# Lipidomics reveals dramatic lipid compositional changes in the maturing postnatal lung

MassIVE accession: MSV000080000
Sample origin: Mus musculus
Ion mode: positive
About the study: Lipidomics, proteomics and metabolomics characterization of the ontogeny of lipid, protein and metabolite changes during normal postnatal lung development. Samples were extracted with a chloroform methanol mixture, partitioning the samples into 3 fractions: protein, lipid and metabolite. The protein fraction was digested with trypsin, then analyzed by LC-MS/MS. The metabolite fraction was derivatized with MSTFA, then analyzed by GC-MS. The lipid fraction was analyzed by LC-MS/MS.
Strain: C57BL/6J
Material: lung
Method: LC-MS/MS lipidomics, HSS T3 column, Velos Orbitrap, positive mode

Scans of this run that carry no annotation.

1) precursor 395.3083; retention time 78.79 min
[109.0517,0.06] [153.0741,0.05] [171.1230,0.08] [179.1706,0.06] [296.0198,0.08] [313.1974,0.06] [321.2338,0.06] [335.1650,0.31] [336.2459,0.11] [337.3054,0.15] [338.2566,0.08] [350.9906,0.10] [351.8258,0.05] [353.3311,0.06] [359.2578,0.08] [367.2421,0.06] [377.2017,1.00] [378.2791,0.17]

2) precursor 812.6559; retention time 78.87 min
[183.9884,1.00] [184.9828,0.13] [186.0647,0.02] [524.3910,0.03] [539.5150,0.02] [627.5568,0.06] [629.7039,0.03] [671.6808,0.18] [714.5802,0.02] [728.6080,0.02] [751.8352,0.02] [752.7517,0.06] [753.5636,0.23] [754.5919,0.27] [769.4796,0.03] [793.8243,0.03] [794.6791,0.21] [795.6438,0.06]

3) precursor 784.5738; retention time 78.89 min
[184.0320,1.00] [185.1298,0.05] [186.0463,0.02] [511.3862,0.05] [559.7345,0.02] [585.5061,0.03] [601.5991,0.07] [642.5778,0.02] [643.5118,0.08] [723.8412,0.05] [724.6432,0.04] [725.6226,0.49] [726.5553,0.40] [728.1028,0.04] [748.7832,0.03] [749.6565,0.04] [766.8091,0.20] [767.7344,0.04]

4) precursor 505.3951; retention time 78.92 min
[267.2049,0.09] [281.0455,0.13] [283.1384,0.10] [321.2272,0.08] [359.3248,0.14] [373.3004,0.08] [417.2234,0.12] [424.4574,0.06] [429.3876,0.10] [430.2361,0.08] [445.3752,0.44] [447.4526,0.25] [448.2716,0.13] [458.3494,0.07] [470.4340,0.20] [487.4266,1.00] [488.4727,0.49] [489.3776,0.21]

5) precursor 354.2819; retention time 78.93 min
[87.0878,0.01] [103.0216,1.00] [175.0459,0.65] [294.1673,0.02] [336.3312,0.08] [337.1981,0.31]

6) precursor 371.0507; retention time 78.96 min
[129.0698,0.16] [147.1318,0.11] [194.9895,0.23] [203.1800,0.03] [241.2222,0.12] [244.2358,0.05] [259.2326,0.32] [286.7764,0.05] [295.0056,0.11] [310.9168,0.21] [313.1918,0.10] [314.2108,0.04] [328.9969,1.00] [330.1495,0.04] [352.3407,0.10] [353.1906,0.49] [354.2601,0.08] [355.0781,0.38]

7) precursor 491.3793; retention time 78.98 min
[293.2340,0.11] [333.2350,0.10] [361.0617,0.06] [392.2520,0.06] [398.2249,0.05] [403.3257,0.14] [415.2151,0.06] [418.1868,0.06] [431.1752,0.27] [432.3155,0.07] [433.3178,0.28] [435.3499,0.06] [447.2880,0.08] [455.2772,0.06] [459.2874,0.06] [473.3485,1.00] [474.4171,0.28] [475.3285,0.06]

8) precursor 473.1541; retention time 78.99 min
[92.0623,0.02] [103.0745,0.11] [115.9513,0.01] [116.9671,0.20] [151.0740,0.02] [167.1525,0.03] [179.1401,0.02] [195.0343,1.00] [223.2196,0.01] [237.0810,0.38] [267.1188,0.02] [269.7085,0.02] [305.0941,0.02] [361.1534,0.16] [363.7842,0.02] [417.2156,0.24] [422.2367,0.02] [423.9102,0.02]

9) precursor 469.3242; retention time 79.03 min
[211.0032,0.06] [213.0894,0.07] [225.1477,0.06] [309.1881,0.07] [329.2203,0.40] [337.2008,0.09] [353.3402,0.06] [370.1708,0.06] [383.2350,0.09] [393.4046,0.06] [409.2830,0.33] [410.2040,0.12] [411.3641,0.26] [412.2966,0.11] [433.3653,0.08] [451.2983,1.00] [452.3268,0.52] [460.8484,0.11]

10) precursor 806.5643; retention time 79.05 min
[183.9993,0.64] [390.3393,0.02] [392.3284,0.02] [549.4634,0.02] [623.5873,0.04] [664.6274,0.03] [665.6879,0.08] [682.7391,0.35] [683.6970,0.06] [746.8885,0.07] [747.5580,0.33] [748.5386,1.00] [749.6033,0.05] [762.5952,0.03] [763.8085,0.03] [771.6525,0.02] [788.6738,0.17] [789.7346,0.07]

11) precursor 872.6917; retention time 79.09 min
[183.9513,0.48] [185.0662,0.08] [186.0802,0.04] [210.2122,0.06] [287.3545,0.05] [551.5814,0.40] [573.5555,0.10] [575.4858,0.53] [577.5319,0.17] [599.5190,0.56] [601.6774,0.11] [627.6146,0.05] [687.7048,0.06] [814.0927,0.05] [814.7617,0.04] [854.2810,0.06] [854.9415,0.13] [855.7643,1.00]

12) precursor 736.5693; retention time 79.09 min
[124.9987,0.02] [184.0718,1.00] [185.0754,0.24] [186.0761,0.11] [736.5609,0.02]

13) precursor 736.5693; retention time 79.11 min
[184.0055,1.00] [185.0696,0.29] [186.0416,0.10] [439.4213,0.03] [478.2784,0.02] [491.4986,0.03] [498.4167,0.04] [552.5124,0.05] [595.5182,0.03] [662.6823,0.02] [663.5875,0.07] [676.5123,0.02] [678.5592,0.05] [679.5735,0.03] [700.6127,0.02] [701.7799,0.03] [718.5708,0.15] [719.6123,0.07]

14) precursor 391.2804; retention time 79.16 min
[113.0881,0.32] [148.9775,0.89] [166.9767,0.21] [197.2448,0.01] [233.1739,0.02] [254.2639,0.01] [260.9966,0.16] [277.1393,0.02] [279.1265,1.00] [294.3097,0.03] [331.2981,0.03] [332.2665,0.01] [333.1759,0.04] [334.4005,0.01] [355.2560,0.01] [373.2596,0.13] [374.2470,0.05] [375.1007,0.01]

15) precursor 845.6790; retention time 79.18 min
[184.0020,1.00] [184.9614,0.15] [185.9499,0.03] [524.6097,0.02] [547.4402,0.02] [581.6030,0.01] [589.4408,0.01] [660.6947,0.02] [704.4326,0.02] [786.5988,0.02] [827.7296,0.15] [828.7866,0.06]

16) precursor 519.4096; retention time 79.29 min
[123.1545,0.06] [195.1668,0.07] [239.2610,0.05] [255.2104,0.06] [257.2345,0.08] [313.2977,0.05] [347.3436,0.06] [400.3652,0.06] [402.4211,0.05] [445.3862,0.18] [447.3092,0.17] [459.3999,0.19] [460.4731,0.08] [461.4331,0.12] [462.4738,0.08] [501.4259,1.00] [502.4856,0.13] [503.3555,0.10]

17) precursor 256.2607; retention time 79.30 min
[59.0423,0.07] [112.1040,0.07] [128.1329,0.23] [142.1552,0.12] [154.1179,0.12] [182.1582,0.07] [183.1253,0.16] [184.1834,0.16] [196.1446,0.99] [198.1234,0.26] [199.1986,0.15] [211.1779,0.17] [214.2188,0.30] [219.1809,0.07] [220.2667,0.07] [228.1768,0.08] [238.1154,1.00] [239.2152,0.74]

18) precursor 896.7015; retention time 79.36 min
[184.0037,0.60] [311.3055,0.06] [313.2586,0.07] [549.5467,0.05] [551.5073,1.00] [575.5245,0.20] [577.6182,0.10] [597.4961,0.09] [599.5760,0.29] [601.5903,0.11] [623.5791,0.36] [625.3894,0.06] [811.6660,0.05] [837.7581,0.11] [838.7573,0.05] [861.7820,0.05] [878.7649,0.10] [879.7533,0.73]

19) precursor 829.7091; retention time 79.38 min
[184.0061,1.00] [185.1434,0.02] [573.5786,0.02] [589.4904,0.02] [688.7981,0.04] [741.6987,0.01] [752.8202,0.01] [753.4717,0.01] [769.8318,0.03] [770.5823,0.09] [771.6182,0.07] [772.9192,0.01] [793.8303,0.01] [811.7549,0.36]

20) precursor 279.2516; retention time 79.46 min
[98.0957,0.10] [110.0956,0.07] [124.1113,0.81] [138.1267,0.38] [139.1219,0.30] [141.1374,0.07] [149.0223,0.08] [150.1266,0.43] [153.1374,0.29] [164.1421,1.00] [165.1371,0.10] [167.1528,0.07] [179.1527,0.16] [207.1839,0.62] [222.1948,0.55] [236.2103,0.77] [262.2257,0.23] [279.2540,0.88]

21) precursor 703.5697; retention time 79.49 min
[184.0063,1.00] [184.7811,0.03] [339.2665,0.03] [340.3584,0.03] [364.2387,0.15] [365.2236,0.14] [391.3398,0.01] [605.6010,0.01] [615.5237,0.01] [643.8668,0.02] [645.3516,0.04] [685.5862,0.21] [686.6064,0.06]

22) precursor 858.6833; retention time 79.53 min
[183.9823,1.00] [184.8286,0.03] [196.1493,0.04] [252.1573,0.03] [580.4112,0.04] [594.4496,0.02] [602.6495,0.05] [662.6873,0.02] [675.4910,0.06] [689.7014,0.07] [717.7937,0.13] [798.4733,0.05] [799.6509,0.24] [800.6232,0.10] [814.6998,0.03] [822.6007,0.07] [840.6746,0.25] [841.6228,0.06]

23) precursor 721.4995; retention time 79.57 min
[183.9923,1.00] [185.0367,0.13] [186.0304,0.05] [337.3575,0.06] [465.4601,0.05] [483.4379,0.11] [497.3781,0.10] [537.5664,0.14] [551.5846,0.06] [559.6101,0.05] [565.3883,0.06] [580.6725,0.05] [597.5444,0.10] [631.6060,0.05] [645.5077,0.08] [661.4866,0.19] [663.3397,0.09] [703.6301,0.60]

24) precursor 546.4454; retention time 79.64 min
[156.1100,0.07] [310.3336,0.06] [325.1852,0.06] [353.1161,0.05] [360.1913,0.05] [405.4531,0.04] [443.3424,0.05] [447.3310,0.54] [470.4489,0.07] [487.3045,0.07] [488.3691,0.18] [502.3891,0.04] [504.4621,0.06] [510.6705,0.05] [511.4254,0.06] [528.3588,0.48] [529.4057,1.00] [530.4772,0.06]

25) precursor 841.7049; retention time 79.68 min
[183.9861,1.00] [184.9338,0.05] [495.7211,0.06] [496.4973,0.05] [507.5639,0.02] [607.4536,0.02] [656.7283,0.05] [658.6605,0.04] [756.5819,0.40] [757.6876,0.03] [781.6306,0.16] [782.6021,0.64] [783.5277,0.10] [794.7458,0.05] [795.8911,0.04] [807.9513,0.02] [823.6868,0.47] [824.7433,0.09]

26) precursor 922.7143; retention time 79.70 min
[311.3371,0.05] [313.2725,0.04] [575.6191,0.13] [576.5054,0.04] [577.5253,1.00] [578.3822,0.04] [599.5985,0.04] [601.5535,0.18] [623.5468,0.16] [625.5930,0.15] [649.6135,0.26] [677.7187,0.04] [837.7971,0.27] [864.6584,0.06] [887.7385,0.08] [904.9062,0.09] [905.7570,0.70] [906.5369,0.03]

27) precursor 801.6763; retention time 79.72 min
[183.9834,1.00] [184.9635,0.02] [416.2591,0.03] [431.0479,0.03] [545.4957,0.02] [660.7183,0.12] [678.6327,0.03] [679.5684,0.02] [739.8530,0.03] [741.6560,0.05] [742.9475,0.03] [743.6498,0.09] [758.4470,0.08] [759.5764,0.05] [765.7086,0.02] [767.8462,0.03] [783.6150,0.36] [784.7601,0.06]

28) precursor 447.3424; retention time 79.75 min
[85.0823,0.19] [99.1149,0.17] [141.0316,0.72] [148.9460,0.08] [167.0299,0.01] [287.7756,0.02] [289.0580,1.00] [307.1667,0.34] [429.3625,0.02] [431.0782,0.03]

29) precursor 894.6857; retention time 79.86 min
[183.9901,0.86] [549.5723,0.35] [573.5549,0.07] [575.5303,0.15] [593.5205,0.15] [595.8153,0.07] [597.5608,0.12] [599.6321,0.09] [621.4987,0.22] [649.7469,0.17] [709.7932,0.11] [711.6740,0.39] [809.7346,0.26] [834.6658,0.22] [835.6954,1.00] [836.6541,0.28] [876.6320,0.27] [877.8688,0.54]

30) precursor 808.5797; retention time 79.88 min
[184.0027,0.65] [185.0291,0.03] [392.3384,0.03] [417.4001,0.03] [523.6442,0.02] [537.5161,0.03] [625.5807,0.20] [626.5777,0.05] [667.7324,0.06] [683.7321,0.05] [684.7291,0.18] [748.6208,0.07] [749.5602,0.75] [750.5449,1.00] [751.7102,0.02] [772.8058,0.02] [790.7345,0.09] [791.6919,0.03]
